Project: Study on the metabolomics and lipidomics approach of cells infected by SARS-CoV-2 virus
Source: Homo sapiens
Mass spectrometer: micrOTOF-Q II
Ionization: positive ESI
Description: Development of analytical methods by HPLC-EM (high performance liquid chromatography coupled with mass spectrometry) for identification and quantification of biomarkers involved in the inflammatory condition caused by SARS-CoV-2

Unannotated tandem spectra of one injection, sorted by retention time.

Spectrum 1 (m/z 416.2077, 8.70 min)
strong (>30%): 103.0352 353.1738
medium (5-30%): 105.9891 126.0132 131.0703 295.0914 323.1689 399.1650 401.1968 414.3321

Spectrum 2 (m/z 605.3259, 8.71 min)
strong (>30%): 357.1812 605.3327
medium (5-30%): 293.0988 346.0022 348.1942 358.1732 392.1773 481.2340 537.5014 583.9419

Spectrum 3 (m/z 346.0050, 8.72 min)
strong (>30%): 112.0988 302.0204
medium (5-30%): 97.0771 111.0881 111.9724 113.0961 258.0345 300.0163 303.0282 346.0039

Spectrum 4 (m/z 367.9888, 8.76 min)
strong (>30%): 264.9928 280.0484 323.9945
medium (5-30%): 110.0132 237.9825 254.8162 266.7352 285.0573 311.2531 363.7569

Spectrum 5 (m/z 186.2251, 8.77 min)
strong (>30%): 130.1583
medium (5-30%): 117.0526 117.9746 128.1490 131.1190 131.9927 139.1003
weak (<5%): 130.0805 130.8828

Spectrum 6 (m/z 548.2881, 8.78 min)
strong (>30%): 103.0426 279.1416 412.2686 414.2948 415.2845 485.2605 488.9610 531.2609 548.2863
medium (5-30%): 532.2794

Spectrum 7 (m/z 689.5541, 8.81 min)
strong (>30%): 346.0054 689.5565
medium (5-30%): 285.1206 367.9893 389.9621 415.1940 463.2813 646.9932 648.0268 687.5547

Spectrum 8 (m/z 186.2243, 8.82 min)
strong (>30%): 130.1581
medium (5-30%): 130.9709 131.1595

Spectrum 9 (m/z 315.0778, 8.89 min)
strong (>30%): 105.0680 205.1560 271.0768 279.2278 280.9218 298.7595 313.1821
medium (5-30%): 180.1861 298.9491

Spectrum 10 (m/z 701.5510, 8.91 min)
strong (>30%): 701.5455
medium (5-30%): 104.1102 113.1123 125.0008 282.9697 391.2542 416.2045 425.3203 553.0192 664.8871

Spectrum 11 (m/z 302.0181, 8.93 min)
strong (>30%): 282.2736
medium (5-30%): 90.8949 97.0713 129.9321 265.2407 283.2818
weak (<5%): 252.2614 280.7482 285.3259 300.3254

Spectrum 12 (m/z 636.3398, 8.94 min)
strong (>30%): 103.0338 132.0654 293.1009 619.3240
medium (5-30%): 288.3445 347.8495 499.2868 525.7781 573.3018 603.9083

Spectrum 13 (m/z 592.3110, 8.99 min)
strong (>30%): 103.0364 343.1655 345.9953 390.0154 575.2829 592.3134
medium (5-30%): 101.0219 323.1740 367.9872 383.2395

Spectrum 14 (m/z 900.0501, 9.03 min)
strong (>30%): 352.0381 369.0442 396.0447 397.1639 398.0352 555.0407 556.0373 557.0400 557.2181
medium (5-30%): 397.0396

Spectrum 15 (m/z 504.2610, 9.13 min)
strong (>30%): 103.0383 346.0108 361.2744 441.2141
medium (5-30%): 92.0481 279.1331 316.2358 361.9633 405.9421 487.2796

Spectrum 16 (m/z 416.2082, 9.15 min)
strong (>30%): 103.0357 323.1640
medium (5-30%): 125.0396 260.1306 279.2430 351.0263 353.1500 355.1923 378.3095 399.1704

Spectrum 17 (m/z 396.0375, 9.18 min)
strong (>30%): 379.3118 394.1178
medium (5-30%): 100.0197 116.9478 126.0123 159.1176 267.1198 273.2049 309.1049 380.2902

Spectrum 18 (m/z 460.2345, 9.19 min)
strong (>30%): 103.0351
medium (5-30%): 112.0950 121.0928 279.1387 339.2037 340.2005 346.0047 397.1971 443.1945 444.2059

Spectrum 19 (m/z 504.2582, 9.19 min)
strong (>30%): 361.2710
medium (5-30%): 87.0240 103.0369 105.0696 362.2770 365.4291 367.2539 411.2131 441.2372 487.2295

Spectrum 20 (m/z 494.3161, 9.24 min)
strong (>30%): 104.1037 494.3229
medium (5-30%): 124.9973 476.3021
weak (<5%): 98.9781 184.0676 302.0591 381.1971 477.3154 492.2706

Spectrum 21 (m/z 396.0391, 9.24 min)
strong (>30%): 114.9345 154.0534 280.0858 301.0298 317.0954 327.1444 344.0774 379.3247 380.3124 394.1230

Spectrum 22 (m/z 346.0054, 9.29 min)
strong (>30%): 97.0721 112.1004 258.0274 302.0226
medium (5-30%): 99.0846 114.9705 132.9542 133.9962 172.0251 303.0179

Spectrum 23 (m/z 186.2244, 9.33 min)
strong (>30%): 130.1584 186.2223
medium (5-30%): 117.9721
weak (<5%): 125.8557 131.0536

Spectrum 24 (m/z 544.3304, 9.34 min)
strong (>30%): 124.9992 414.2973 544.3276
medium (5-30%): 98.9828 104.1065 184.0714 323.9982 431.4863 483.2601 542.3170

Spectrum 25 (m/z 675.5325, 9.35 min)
strong (>30%): 124.9899 675.5352
medium (5-30%): 346.0110 367.9880 381.2467 405.9457 465.2857 542.3416 577.0331 601.2748

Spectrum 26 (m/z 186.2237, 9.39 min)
strong (>30%): 130.1606
medium (5-30%): 128.1378 128.8657 131.1617 186.2218

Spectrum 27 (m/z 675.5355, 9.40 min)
strong (>30%): 542.3240 675.5330
medium (5-30%): 103.0359 112.0887 184.0802 346.0031 367.9846 465.2793 554.1343 610.8895

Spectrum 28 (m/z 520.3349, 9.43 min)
strong (>30%): 124.9969 520.3406
medium (5-30%): 98.9782 104.1048 502.3323
weak (<5%): 86.1019 130.9565 184.0674 302.0217 342.0818

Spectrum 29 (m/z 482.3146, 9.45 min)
strong (>30%): 104.1049 464.3228
medium (5-30%): 109.1276 177.0215 342.1620 345.9972 358.2264 413.9669 421.0993 465.3585

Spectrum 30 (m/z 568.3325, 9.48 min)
strong (>30%): 104.1083 124.9991 507.2481 508.2599 566.3307
medium (5-30%): 98.9755 377.3257 491.2489 550.3266 551.3289

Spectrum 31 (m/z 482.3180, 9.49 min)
strong (>30%): 104.0999 482.3166
medium (5-30%): 93.0657 105.1014 124.9987 295.0430 313.2766 324.0018 324.1254 339.2811

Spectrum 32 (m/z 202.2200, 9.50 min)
strong (>30%): 100.1071 142.1586
medium (5-30%): 103.0352 143.1624 144.1324

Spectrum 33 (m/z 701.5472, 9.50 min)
strong (>30%): 701.5560
medium (5-30%): 104.1039 122.0647 125.0032 184.0728 291.1846 346.0197 485.2628 566.3254 699.5527

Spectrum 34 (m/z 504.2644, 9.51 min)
strong (>30%): 103.0391 115.9252 321.1700 332.2761 361.2941 363.2795 441.2344 502.2481
medium (5-30%): 95.0753 147.0695

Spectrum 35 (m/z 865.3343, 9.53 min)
strong (>30%): 520.3328 521.3373 522.3387
medium (5-30%): 103.0311 104.1058 374.0195 503.3184 542.3237 577.0724 716.4349

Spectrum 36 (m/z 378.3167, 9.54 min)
strong (>30%): 145.1242
medium (5-30%): 107.0901 114.0583 135.1131 291.1846 301.1494 302.0230 333.2597 345.9875 359.1523

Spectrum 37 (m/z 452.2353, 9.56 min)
strong (>30%): 104.1029 313.2726 452.2375
medium (5-30%): 98.9808 283.2636 314.2534 378.2758 393.2540 434.2321 435.2487

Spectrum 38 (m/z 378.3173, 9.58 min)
strong (>30%): 145.1244 146.1250 319.1421
medium (5-30%): 112.0910 316.7751 326.2377 335.0873 345.9886 346.1605 361.2848

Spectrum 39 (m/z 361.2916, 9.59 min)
strong (>30%): 302.0186 346.0091
medium (5-30%): 99.9427 101.9534 111.0966 112.1030 258.0283 300.0221 327.2694 344.1272

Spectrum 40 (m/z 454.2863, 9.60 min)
strong (>30%): 313.2680
medium (5-30%): 98.9784 104.1041 282.2884 314.2723 393.2448 436.2645 452.2304 454.2871
weak (<5%): 394.2570

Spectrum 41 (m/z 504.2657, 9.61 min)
strong (>30%): 103.0353 487.2494
medium (5-30%): 104.0519 104.0974 332.2935 339.2130 363.2900 367.1074 441.2316 447.1295

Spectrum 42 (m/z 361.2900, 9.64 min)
strong (>30%): 112.0938 302.0212 346.0090
medium (5-30%): 97.0699 99.0810 229.9887 258.0278 327.2620 342.0314 344.0133

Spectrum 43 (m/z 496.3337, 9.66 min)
strong (>30%): 124.9988 496.3388
medium (5-30%): 98.9786 104.1044 184.0754 313.2789 478.3366 479.3422 494.3233
weak (<5%): 349.0374

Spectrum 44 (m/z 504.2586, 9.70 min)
strong (>30%): 103.0354 104.1027 363.2791 441.2222 459.2411 487.2315 504.2659
medium (5-30%): 279.1353 323.1791 401.2555

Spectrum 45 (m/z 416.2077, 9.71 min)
strong (>30%): 103.0366 353.1784
medium (5-30%): 95.0780 125.0038 277.1272 292.0763 341.2835 362.2331 365.2898 399.2169

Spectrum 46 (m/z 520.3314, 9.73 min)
strong (>30%): 104.1037 520.3348
medium (5-30%): 98.9798 124.9961 459.2497 460.2412 502.3311 518.1022 518.3193
weak (<5%): 337.2717

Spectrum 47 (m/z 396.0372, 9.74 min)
strong (>30%): 285.0555 291.1880 302.0103 335.3254 344.0000 357.1482 379.3092 380.3021 394.1262 394.3505

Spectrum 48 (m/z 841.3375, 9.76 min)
strong (>30%): 478.3381 480.3403 496.3373 497.3316 529.0536
medium (5-30%): 103.0404 331.1053 561.0415 825.3026 826.3268

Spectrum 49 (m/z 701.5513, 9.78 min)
strong (>30%): 701.5555
medium (5-30%): 98.9823 125.0004 184.0755
weak (<5%): 104.1028 356.1408 367.9735 518.3057 568.3127 699.5319

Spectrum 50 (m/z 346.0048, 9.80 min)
strong (>30%): 97.0721 112.0950 258.0300 302.0205
medium (5-30%): 98.9795 99.0861 111.0904 111.9819 146.9883 303.0243

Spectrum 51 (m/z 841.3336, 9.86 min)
strong (>30%): 104.1037 496.3377 497.3430
medium (5-30%): 184.0667 459.2361 478.3270 479.3241 498.3412 518.3145 534.2869

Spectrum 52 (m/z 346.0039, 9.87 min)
strong (>30%): 112.1014 302.0175
medium (5-30%): 97.0735 99.0864 111.0868 113.1011 116.9842 127.9771 259.0306 345.9991

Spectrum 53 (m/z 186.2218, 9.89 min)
strong (>30%): 130.1552 131.1648
medium (5-30%): 117.0005
weak (<5%): 121.8832

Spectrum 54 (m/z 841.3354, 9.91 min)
strong (>30%): 104.1058 496.3353 497.3354
medium (5-30%): 478.3352 479.3250 498.3421 518.3226 529.0762 534.2793 824.3423

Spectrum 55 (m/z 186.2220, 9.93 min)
strong (>30%): 130.1557
medium (5-30%): 100.0499 128.1377 131.1640 150.9305

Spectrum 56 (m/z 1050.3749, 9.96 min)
strong (>30%): 496.3398 497.3391
medium (5-30%): 104.1031
weak (<5%): 478.3294 498.3467

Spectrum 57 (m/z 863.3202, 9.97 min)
strong (>30%): 104.1042 459.2624 496.3353 518.3195
medium (5-30%): 185.0791 370.2902 479.3283 497.3356 531.0035 573.8076

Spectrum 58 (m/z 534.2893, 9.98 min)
strong (>30%): 104.1051 475.2173 534.2874
medium (5-30%): 112.0939 273.1943 302.0174 308.0380 323.9962 476.2213 477.2224

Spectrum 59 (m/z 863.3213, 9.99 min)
strong (>30%): 104.1017 459.2479 460.2469 496.3491 497.3481 504.2563 518.3287 520.3287 522.3600
medium (5-30%): 421.2372

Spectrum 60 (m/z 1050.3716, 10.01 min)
strong (>30%): 496.3364
medium (5-30%): 104.1040 478.3264 497.3370
weak (<5%): 459.2426 498.3373 518.3181 522.3458 723.5438
